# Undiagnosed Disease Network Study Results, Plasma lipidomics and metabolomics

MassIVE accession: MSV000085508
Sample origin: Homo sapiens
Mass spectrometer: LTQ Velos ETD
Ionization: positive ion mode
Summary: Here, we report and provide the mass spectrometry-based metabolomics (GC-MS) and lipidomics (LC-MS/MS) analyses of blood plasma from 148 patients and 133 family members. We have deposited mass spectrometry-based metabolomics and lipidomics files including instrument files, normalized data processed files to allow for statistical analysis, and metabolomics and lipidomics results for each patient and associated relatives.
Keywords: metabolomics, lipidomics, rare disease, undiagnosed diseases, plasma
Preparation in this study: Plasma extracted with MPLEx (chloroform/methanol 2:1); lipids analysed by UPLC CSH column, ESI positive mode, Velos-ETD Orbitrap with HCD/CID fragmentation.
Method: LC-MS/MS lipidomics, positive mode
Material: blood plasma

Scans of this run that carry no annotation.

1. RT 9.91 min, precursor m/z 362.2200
345.1373 100 | 344.2759 29 | 157.0652 14 | 99.0760 13 | 327.2085 13 | 113.0625 12 | 97.1244 12 | 123.0675 9 | 101.0580 8 | 326.3396 7 | 111.0299 7 | 232.2563 6 | 181.1738 5 | 115.1408 5 | 141.0518 5 | 285.1880 5 | 243.2365 5 | 302.2974 5 | 311.2893 4 | 343.1759 4 | 260.2512 4 | 299.1382 4 | 215.1026 4 | 193.1176 4 | 169.0821 4 | 213.1438 4 | 287.2186 4 | 316.2048 3

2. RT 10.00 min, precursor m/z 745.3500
687.2975 100 | 631.2370 57 | 184.0739 22 | 133.0863 19 | 575.1699 10 | 123.0417 9 | 688.3043 9 | 562.4193 7 | 255.1201 6 | 177.1125 6 | 253.1029 5 | 626.9160 5 | 144.1102 4 | 188.9703 4 | 467.9703 4 | 109.9775 4 | 482.9183 4 | 731.4029 4 | 103.9294 4 | 118.9239 4 | 181.0504 3 | 118.9151 3

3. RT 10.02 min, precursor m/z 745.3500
687.3419 100 | 727.6129 35 | 728.5901 19 | 685.5085 10 | 615.4500 6 | 726.5665 3

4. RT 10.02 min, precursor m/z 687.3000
631.2363 100 | 687.2989 48 | 575.1736 43 | 387.1496 36 | 632.2411 11 | 331.0871 7 | 519.1112 5 | 198.9927 5 | 576.1770 4 | 388.1530 2

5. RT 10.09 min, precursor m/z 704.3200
687.3233 100 | 695.2827 26 | 696.1358 6 | 569.1377 3 | 687.9586 2

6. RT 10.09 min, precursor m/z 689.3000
633.2347 100 | 577.1716 86 | 389.1465 69 | 632.2388 32 | 333.0836 28 | 576.1760 26 | 200.9893 23 | 388.1525 21 | 689.2975 19 | 521.1085 17 | 387.1492 16 | 198.9924 12 | 331.0864 8 | 332.0901 8 | 575.1735 7 | 520.1141 5 | 239.0474 4 | 147.1171 4 | 631.2341 3 | 245.0939 2 | 189.1641 2 | 519.1100 2 | 199.9959 2 | 277.0201 2

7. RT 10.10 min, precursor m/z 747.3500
689.3846 100 | 688.3722 34 | 729.7243 30 | 687.3687 19 | 730.6464 14 | 617.4240 7 | 728.9755 7 | 547.4368 6 | 738.2474 6 | 184.1275 6 | 739.1956 5 | 673.6185 4 | 501.1661 4 | 659.4713 4 | 643.6029 4 | 615.5891 3 | 475.4429 3 | 613.0106 3 | 631.4039 3 | 633.3733 3 | 577.1010 3 | 503.4354 3 | 533.3879 3 | 429.3571 3 | 712.5109 3 | 657.5278 2 | 519.5447 2 | 559.3224 2

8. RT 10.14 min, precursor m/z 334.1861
317.1230 100 | 316.0948 49 | 97.1146 23 | 101.0725 22 | 171.0786 18 | 169.1658 18 | 99.0822 18 | 299.1555 17 | 215.1541 16 | 149.0778 15 | 113.0622 15 | 157.0681 14 | 274.2450 13 | 109.1010 11 | 167.1530 11 | 111.1413 10 | 125.1386 9 | 181.2173 8 | 155.1234 7 | 141.1477 7 | 306.2947 7 | 139.0298 7 | 204.2318 7 | 288.1777 7 | 165.1730 6 | 193.2083 5 | 163.1531 5 | 257.2719 4

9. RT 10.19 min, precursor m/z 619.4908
339.3074 100 | 601.5594 5 | 337.2928 4 | 600.8389 3 | 559.4152 2 | 602.5083 2

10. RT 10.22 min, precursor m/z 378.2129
360.2843 100 | 361.1798 80 | 99.0837 59 | 157.0975 44 | 97.1035 38 | 115.0700 36 | 247.9754 29 | 113.0151 25 | 123.0068 25 | 343.2398 24 | 101.0547 22 | 111.0508 20 | 359.2924 17 | 318.0448 16 | 159.0093 15 | 141.1295 13 | 195.2433 13 | 342.2133 12 | 109.1391 12 | 320.2934 12 | 333.8031 11 | 319.1682 10 | 231.1699 9 | 95.1032 8 | 155.1236 8 | 290.3318 8 | 213.2310 8 | 137.1341 8

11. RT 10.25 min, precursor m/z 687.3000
631.2352 100 | 575.1721 50 | 687.2934 47 | 387.1487 37 | 133.0863 8 | 123.0417 7 | 331.0863 6 | 519.1116 6 | 181.0835 5 | 195.0996 4 | 137.0573 4 | 198.9925 3 | 253.1059 3 | 184.0718 3 | 251.1262 2 | 295.1494 2 | 309.1674 2

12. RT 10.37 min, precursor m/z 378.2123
360.2604 100 | 361.2224 85 | 99.0572 41 | 157.0670 40 | 115.0620 33 | 97.1212 31 | 141.0807 29 | 318.1447 27 | 113.0851 25 | 101.1211 20 | 248.2183 20 | 111.0613 17 | 109.1218 14 | 343.2471 14 | 274.1963 11 | 262.1019 10 | 142.1228 10 | 342.4120 9 | 171.1552 9 | 139.1686 8 | 304.3442 8 | 155.1567 7 | 85.0192 7 | 290.2673 7 | 181.1863 7 | 301.3739 7 | 315.1601 6 | 316.2143 6

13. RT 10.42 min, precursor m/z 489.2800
471.4561 100 | 480.9297 73 | 472.4348 40 | 470.7622 28 | 429.2241 18 | 445.4423 11 | 431.2628 11 | 454.3773 11 | 453.4472 10 | 377.3579 10 | 401.3430 10 | 357.0952 9 | 359.2995 7 | 317.1870 6 | 478.0750 6 | 443.4106 6 | 389.3049 5 | 412.2643 5 | 301.2755 5 | 319.2920 5 | 444.7106 5 | 269.2155 4 | 283.2191 4 | 345.1644 4 | 457.4580 4 | 371.0905 4 | 415.3920 4 | 397.1985 4

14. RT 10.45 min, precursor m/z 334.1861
317.1699 100 | 316.2301 59 | 215.1622 33 | 171.1353 29 | 115.0253 27 | 169.1465 21 | 123.1383 19 | 167.0372 18 | 99.1126 16 | 101.1164 16 | 109.1268 14 | 149.1630 13 | 131.1001 13 | 141.1240 12 | 157.0867 11 | 299.1606 11 | 111.1356 11 | 113.0405 11 | 274.3322 11 | 276.2402 10 | 298.1054 10 | 187.1077 9 | 203.2089 9 | 257.2675 9 | 325.0680 7 | 241.1427 6 | 292.2614 6 | 137.0899 6

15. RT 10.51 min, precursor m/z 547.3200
529.5062 100 | 530.3999 53 | 528.6815 52 | 487.4464 25 | 417.3176 18 | 489.3820 15 | 511.5315 15 | 512.3808 11 | 459.4284 10 | 501.5251 10 | 515.3447 8 | 415.2978 7 | 473.3206 7 | 279.3013 7 | 503.4195 6 | 389.3532 6 | 403.4205 6 | 375.2554 6 | 485.3377 6 | 433.4442 6 | 343.2488 5 | 447.3400 5 | 510.4495 5 | 377.3562 5 | 405.4486 5 | 471.5210 5 | 313.2281 5 | 269.1805 5

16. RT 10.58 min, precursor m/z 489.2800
471.3658 100 | 480.8096 66 | 472.2896 43 | 470.5083 21 | 445.3684 16 | 401.2012 16 | 453.2983 12 | 429.3036 12 | 359.1613 10 | 431.2372 8 | 454.2920 7 | 443.4004 7 | 412.2445 7 | 377.1704 6 | 317.2145 6 | 255.0941 5 | 281.2057 5 | 285.1792 4 | 357.2730 4 | 375.2772 4 | 329.2247 4 | 385.3460 4 | 369.3564 4 | 461.3337 4 | 335.2267 4 | 137.1077 4 | 425.3584 3 | 433.2961 3

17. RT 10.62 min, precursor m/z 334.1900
317.2850 100 | 316.1965 65 | 101.0318 27 | 99.0287 25 | 299.1939 25 | 113.0982 23 | 171.0375 22 | 169.1165 20 | 167.0817 17 | 115.1076 16 | 215.1752 15 | 157.0746 13 | 274.0663 12 | 111.1362 12 | 155.1726 9 | 149.1156 9 | 204.2273 9 | 290.3441 6 | 288.1916 6 | 222.1748 6 | 185.1698 6 | 246.2943 6 | 151.1463 5 | 276.2250 5 | 153.1183 5 | 211.2297 5 | 271.2473 5 | 187.1971 5

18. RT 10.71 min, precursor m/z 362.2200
345.1622 100 | 344.3124 28 | 99.0723 18 | 113.0865 13 | 302.2947 11 | 97.0311 11 | 101.0208 10 | 123.1349 10 | 157.0885 9 | 115.1283 9 | 327.1257 7 | 181.0134 7 | 285.2426 6 | 132.1418 5 | 111.1079 5 | 232.2009 5 | 316.2692 5 | 287.0318 4 | 141.1453 4 | 243.1757 4 | 317.2322 4 | 139.1413 3 | 131.0766 3 | 303.0923 3 | 169.0957 3 | 288.0293 3 | 270.9856 3 | 299.1927 3

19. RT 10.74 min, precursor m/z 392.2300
374.3154 100 | 375.1761 77 | 149.0413 52 | 280.1979 42 | 357.1254 33 | 150.0486 28 | 279.1080 24 | 373.3541 23 | 166.9725 21 | 115.0491 17 | 157.0727 16 | 97.1061 16 | 262.1741 16 | 99.1276 14 | 356.3174 14 | 332.2962 14 | 261.2302 11 | 71.0771 9 | 111.0337 8 | 171.1249 8 | 341.1417 8 | 333.2836 8 | 101.1035 8 | 355.3451 7 | 109.1125 6 | 346.2554 6 | 215.2578 6 | 321.2968 6

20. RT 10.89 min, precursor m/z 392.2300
375.2238 100 | 374.3466 91 | 149.0230 78 | 280.2461 60 | 113.0972 45 | 357.2305 41 | 279.1877 40 | 150.0187 32 | 157.1359 31 | 373.3714 27 | 167.1049 18 | 123.1119 15 | 97.0600 15 | 262.2759 14 | 346.4212 13 | 356.3300 12 | 109.1472 12 | 334.3007 11 | 332.1428 11 | 115.1447 11 | 383.9352 11 | 169.1268 11 | 171.1191 10 | 331.3174 9 | 125.1040 9 | 101.1269 8 | 168.1487 8 | 351.2172 7

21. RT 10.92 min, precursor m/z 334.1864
317.2040 100 | 316.2903 47 | 97.1334 28 | 101.0740 26 | 171.1378 20 | 169.1062 20 | 299.1810 19 | 156.9682 16 | 215.1981 16 | 149.0954 16 | 99.1146 15 | 274.2206 15 | 167.2095 11 | 113.0461 10 | 123.1599 9 | 111.1445 9 | 141.0599 9 | 203.0600 7 | 131.0731 7 | 187.2335 7 | 276.2840 6 | 288.1638 6 | 271.2253 5 | 257.1852 5 | 224.2596 5 | 306.3317 4 | 178.0533 4 | 139.0463 4

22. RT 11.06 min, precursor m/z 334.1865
317.2030 100 | 316.2444 72 | 171.2048 32 | 97.0928 28 | 113.0945 23 | 169.1466 23 | 215.2030 22 | 157.1947 17 | 115.0593 16 | 167.1659 15 | 299.2263 15 | 149.0779 14 | 109.1391 13 | 99.0985 13 | 274.3034 12 | 187.0955 11 | 123.1348 11 | 201.1121 9 | 153.1684 8 | 204.1829 8 | 271.1173 8 | 131.1211 7 | 298.1979 7 | 325.3058 7 | 288.2938 7 | 257.0550 7 | 189.0221 6 | 241.2932 6

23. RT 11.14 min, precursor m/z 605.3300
353.2677 100 | 587.5005 90 | 123.0415 85 | 184.0741 76 | 586.4915 74 | 99.0443 72 | 113.0596 67 | 472.3222 67 | 109.1016 61 | 95.0850 56 | 500.3213 51 | 137.0574 50 | 109.0643 49 | 569.4969 47 | 123.1166 43 | 97.1011 42 | 115.0768 41 | 124.0833 39 | 311.1419 39 | 195.0995 38 | 309.1718 38 | 121.1009 38 | 209.1217 38 | 123.0805 37 | 101.0600 36 | 278.1550 36 | 179.0617 35 | 508.0973 34

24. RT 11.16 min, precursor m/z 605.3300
587.4751 100 | 586.5697 32 | 475.2711 28 | 588.3597 27 | 547.2430 21 | 545.4499 20 | 569.5696 15 | 596.8681 14 | 517.3658 13 | 544.6652 10 | 570.3379 10 | 573.4303 9 | 491.2814 8 | 289.1818 7 | 245.2074 7 | 559.3499 7 | 529.3219 7 | 447.3184 7 | 443.3520 7 | 503.3575 6 | 561.4329 6 | 531.3853 6 | 445.4101 6 | 542.6708 6 | 405.2918 6 | 433.3054 6 | 461.3195 6 | 432.2683 5

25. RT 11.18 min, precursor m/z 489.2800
471.3777 100 | 480.7864 62 | 472.2712 37 | 377.2055 28 | 433.2235 28 | 470.5130 24 | 317.1463 19 | 429.1788 17 | 401.2018 13 | 453.4440 12 | 431.2983 10 | 478.0032 9 | 454.2521 9 | 359.2190 8 | 415.3780 8 | 335.1972 8 | 443.2609 8 | 439.4856 7 | 331.2140 6 | 413.4375 6 | 385.2390 6 | 255.1794 6 | 445.3628 5 | 427.3805 5 | 269.1720 5 | 363.3105 5 | 389.3002 4 | 357.2444 4

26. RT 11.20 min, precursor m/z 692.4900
184.0552 100 | 675.4753 10 | 674.5335 9 | 657.5208 4 | 634.5433 3 | 632.4693 3 | 633.5327 3 | 524.4897 2 | 562.3323 2

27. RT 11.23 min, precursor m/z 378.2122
360.3180 100 | 361.2223 77 | 157.0546 39 | 115.1056 37 | 113.0975 35 | 248.2190 35 | 101.1169 34 | 111.0370 32 | 123.1279 27 | 97.0751 26 | 318.2337 26 | 343.1837 20 | 142.1719 16 | 155.1942 14 | 290.2945 14 | 141.1881 13 | 359.2956 13 | 195.2084 12 | 109.0539 11 | 137.0910 10 | 311.2026 10 | 125.1428 9 | 191.1353 9 | 342.2884 9 | 231.2427 9 | 289.2569 8 | 159.1819 8 | 181.1980 8

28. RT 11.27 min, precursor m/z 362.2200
345.1962 100 | 99.0272 17 | 327.1009 15 | 101.0924 14 | 113.0316 14 | 302.2136 14 | 97.0522 10 | 157.0173 10 | 343.3808 10 | 123.0519 9 | 115.0971 8 | 141.0742 7 | 317.2594 6 | 137.1354 5 | 181.1934 5 | 285.1532 5 | 271.1141 5 | 231.2408 5 | 215.1009 5 | 127.1488 4 | 111.0369 4 | 243.1852 4 | 232.1426 4 | 295.1812 3 | 316.1819 3 | 320.1671 3 | 238.9429 3 | 305.2594 3

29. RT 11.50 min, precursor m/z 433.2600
415.3312 100 | 416.2682 66 | 373.3036 15 | 389.3163 12 | 345.1755 12 | 375.3761 11 | 397.2351 10 | 398.3034 9 | 321.1098 9 | 414.4246 9 | 387.3063 9 | 313.2392 8 | 311.3864 6 | 303.2974 6 | 333.2983 6 | 359.1313 6 | 275.2301 6 | 312.3500 5 | 319.1002 5 | 289.2780 5 | 329.2172 5 | 277.2235 4 | 263.1477 4 | 123.1219 4 | 401.3514 4 | 331.2221 4 | 283.2051 4 | 391.3137 4

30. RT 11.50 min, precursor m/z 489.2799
335.1169 100 | 317.1063 73 | 204.9810 46 | 222.9917 34 | 291.1265 11 | 471.4230 8 | 109.1014 7 | 265.0010 7 | 123.0416 6 | 255.1214 6 | 471.3713 5 | 209.0782 5 | 353.1284 5 | 283.1148 5 | 160.9909 5 | 123.1165 4 | 377.1297 4 | 269.1370 4 | 181.0839 4 | 133.0869 4 | 123.0807 4 | 195.0994 4 | 95.0854 3 | 241.0026 3 | 439.3575 3 | 149.0942 3 | 113.0599 3 | 267.1209 3
